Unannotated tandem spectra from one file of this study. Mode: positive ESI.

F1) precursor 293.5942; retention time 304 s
> 79.0216:100
> 273.0788:33
> 223.0307:25
> 163.0270:16

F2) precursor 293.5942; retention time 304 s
> 79.0216:100
> 273.0810:45
> 223.0300:34
> 92.0264:31

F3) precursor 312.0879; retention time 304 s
> 79.0216:100
> 273.0800:56
> 223.0308:46
> 92.0307:24
> 229.0547:23

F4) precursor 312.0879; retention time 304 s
> 79.0214:100
> 273.0813:43
> 223.0305:31
> 229.0552:21

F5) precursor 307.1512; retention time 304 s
> 307.1512:100

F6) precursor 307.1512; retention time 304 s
> 92.0282:100
> 307.1504:84

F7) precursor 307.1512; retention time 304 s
> 92.0279:100
> 307.1513:77

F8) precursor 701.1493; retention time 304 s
> 539.0942:100
> 92.0263:86

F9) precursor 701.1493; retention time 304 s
> 539.0952:100
> 701.1441:31

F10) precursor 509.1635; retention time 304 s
> 509.1635:100
> 313.0656:18
> 352.0729:15

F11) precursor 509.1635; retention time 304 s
> 105.0332:100
> 151.0388:52
> 165.0542:41
> 267.0854:39
> 249.0748:26
> 225.0745:22

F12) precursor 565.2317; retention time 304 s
> 565.2311:100
